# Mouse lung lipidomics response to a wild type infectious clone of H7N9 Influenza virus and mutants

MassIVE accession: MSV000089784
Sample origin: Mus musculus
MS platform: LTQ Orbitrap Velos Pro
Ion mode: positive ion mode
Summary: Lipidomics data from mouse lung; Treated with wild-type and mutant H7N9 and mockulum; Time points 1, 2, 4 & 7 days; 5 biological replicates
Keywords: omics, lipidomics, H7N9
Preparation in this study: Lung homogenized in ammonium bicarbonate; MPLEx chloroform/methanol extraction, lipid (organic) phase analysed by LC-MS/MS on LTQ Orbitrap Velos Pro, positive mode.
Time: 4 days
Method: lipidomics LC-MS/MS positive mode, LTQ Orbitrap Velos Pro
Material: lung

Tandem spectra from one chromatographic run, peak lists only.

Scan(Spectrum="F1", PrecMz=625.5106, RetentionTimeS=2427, m_z=[131.0569, 143.0894, 157.1251, 159.0933, 169.1561, 171.0452, 172.0583, 173.0852, 184.1171, 197.0977, 199.1834, 211.1313, 226.1241, 239.2332, 240.2406, 294.2620, 311.3262, 312.2501, 313.2781, 314.2982, 315.3507, 339.2686, 367.3601, 368.2965, 369.2968, 519.1612, 520.1862, 607.5402], intensity=[13, 15, 12, 14, 12, 14, 11, 13, 11, 12, 14, 11, 12, 21, 13, 15, 11, 12, 86, 100, 34, 19, 16, 22, 18, 20, 91, 22])

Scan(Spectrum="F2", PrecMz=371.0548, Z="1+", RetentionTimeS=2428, m_z=[116.9621, 129.0192, 146.9715, 160.9893, 194.9686, 203.0717, 237.0964, 241.1818, 252.8922, 259.1379, 268.2667, 269.0442, 286.9899, 295.0266, 309.3616, 310.1996, 310.9956, 314.2094, 315.1423, 325.2889, 326.1440, 328.1301, 328.9818, 329.7027, 353.0042, 354.0174, 355.0632, 355.8799], intensity=[2, 10, 7, 2, 30, 3, 2, 8, 2, 25, 4, 3, 2, 10, 1, 1, 11, 3, 1, 4, 1, 2, 100, 2, 23, 4, 82, 2])

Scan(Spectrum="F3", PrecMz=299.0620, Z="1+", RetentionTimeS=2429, m_z=[99.1172, 109.1171, 113.0930, 127.0863, 137.1206, 141.0332, 167.0825, 169.0985, 185.2135, 194.1911, 199.1336, 211.2071, 223.2368, 225.1462, 235.2417, 238.2803, 239.1920, 240.2568, 254.2037, 257.1857, 263.3193, 267.2665, 269.1063, 271.1654, 281.2579, 282.1873, 283.0595, 283.7594], intensity=[2, 7, 4, 3, 5, 3, 5, 4, 4, 4, 11, 4, 2, 7, 4, 2, 10, 3, 4, 10, 4, 5, 3, 3, 39, 12, 100, 3])

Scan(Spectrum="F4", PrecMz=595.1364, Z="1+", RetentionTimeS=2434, m_z=[184.1078, 265.2586, 281.0928, 297.0044, 355.2890, 356.1742, 371.2514, 415.3026, 423.4150, 442.9592, 449.4212, 450.7596, 465.3624, 497.4611, 503.2191, 507.4108, 514.3611, 520.7395, 535.3373, 536.6538, 537.4996, 549.4058, 550.6335, 559.3192, 565.2518, 576.5435, 577.5570, 578.6345], intensity=[34, 6, 17, 17, 15, 8, 7, 12, 10, 7, 6, 11, 9, 10, 7, 10, 8, 6, 19, 9, 19, 21, 33, 7, 9, 63, 100, 10])

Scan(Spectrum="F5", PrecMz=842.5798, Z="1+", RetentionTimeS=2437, m_z=[183.9840, 313.1902, 314.2311, 339.2978, 361.3165, 549.4587, 603.5936, 623.5295, 624.5568, 625.5464, 626.6348, 655.5781, 656.6050, 657.5820, 658.6465, 670.6426, 688.5332, 701.5011, 757.7142, 761.5951, 779.5665, 782.6274, 797.6196, 806.5636, 824.6147, 825.5339], intensity=[2, 2, 2, 2, 2, 2, 2, 14, 29, 100, 2, 3, 7, 52, 1, 1, 2, 2, 1, 4, 2, 1, 3, 1, 8, 1])

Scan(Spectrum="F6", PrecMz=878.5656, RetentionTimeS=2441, m_z=[183.9633, 254.0869, 286.9015, 439.3337, 445.2804, 492.0873, 549.5442, 575.7366, 605.6001, 618.5856, 623.3243, 632.4220, 693.5526, 728.4863, 737.6570, 791.4690, 792.6136, 797.7144, 804.7372, 816.8132, 818.7911, 819.6648, 820.5802, 833.4907, 844.3979, 846.5565, 860.6891, 861.7545], intensity=[8, 6, 66, 8, 6, 6, 7, 6, 7, 7, 14, 13, 68, 6, 7, 100, 31, 11, 6, 7, 13, 7, 10, 16, 10, 13, 69, 19])

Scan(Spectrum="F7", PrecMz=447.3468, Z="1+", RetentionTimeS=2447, m_z=[83.1147, 85.0993, 99.0852, 141.0714, 148.9755, 167.0240, 275.2335, 289.1682, 290.0124, 307.1634, 307.9567, 431.2276], intensity=[5, 23, 13, 73, 5, 7, 1, 50, 1, 100, 3, 2])

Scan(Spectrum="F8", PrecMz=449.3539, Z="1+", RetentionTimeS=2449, m_z=[84.0464, 99.0279, 141.0402, 142.0425, 143.0426, 148.9878, 149.9285, 167.0559, 289.1931, 290.1303, 291.0788, 295.1375, 307.1672, 308.1176, 309.1349, 313.2146, 314.1716, 337.1866, 368.2264, 375.3062, 386.0608, 391.3528, 393.1003, 404.0785, 413.2965, 431.3692, 432.2429, 433.1414], intensity=[5, 25, 88, 57, 21, 6, 5, 6, 22, 52, 61, 3, 27, 88, 100, 35, 4, 4, 4, 4, 7, 4, 25, 15, 6, 33, 8, 15])

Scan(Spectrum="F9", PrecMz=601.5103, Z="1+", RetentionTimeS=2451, m_z=[172.0215, 186.1184, 195.1145, 203.1428, 204.1212, 239.2347, 240.2523, 258.2231, 269.1324, 270.1824, 271.1857, 313.2043, 314.2154, 315.2261, 315.9172, 341.2687, 343.3222, 344.1701, 345.3254, 368.2449, 437.2894, 457.2708, 538.4442, 543.3873, 565.2171, 569.5726, 583.5204, 584.5042], intensity=[1, 2, 2, 3, 5, 2, 2, 2, 3, 9, 4, 49, 100, 64, 5, 1, 2, 2, 3, 2, 2, 2, 3, 2, 1, 2, 7, 4])

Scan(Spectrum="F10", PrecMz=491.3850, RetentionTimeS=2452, m_z=[137.0871, 139.1459, 194.9300, 275.1598, 321.3064, 361.2345, 387.4066, 393.3647, 401.1581, 402.0582, 402.9848, 403.9821, 405.4054, 417.2388, 431.4307, 433.3013, 435.2549, 444.2216, 445.3062, 446.3427, 447.3693, 455.5223, 473.4565, 474.4231, 475.1694, 483.2270], intensity=[1, 1, 1, 1, 2, 1, 2, 1, 2, 2, 18, 5, 1, 5, 2, 3, 3, 2, 14, 100, 3, 2, 19, 3, 2, 5])

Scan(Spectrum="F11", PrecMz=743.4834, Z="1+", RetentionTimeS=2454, m_z=[177.0215, 194.9263, 413.2573, 415.2844, 487.2355, 489.2291, 505.3182, 507.3457, 525.3437, 549.5208, 550.5136, 571.4894, 572.6012, 589.5742, 602.6042, 645.5686, 698.5437, 725.5458], intensity=[2, 97, 3, 2, 3, 2, 1, 2, 1, 72, 3, 100, 1, 10, 8, 2, 1, 4])

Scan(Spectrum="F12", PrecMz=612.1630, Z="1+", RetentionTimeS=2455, m_z=[96.8891, 149.0446, 223.0634, 225.0427, 266.9984, 281.0512, 285.0099, 297.0814, 299.0617, 355.0698, 357.0651, 386.2744, 408.4477, 447.3320, 480.3543, 549.4741], intensity=[3, 3, 52, 17, 4, 72, 9, 9, 96, 100, 6, 2, 2, 3, 3, 3])
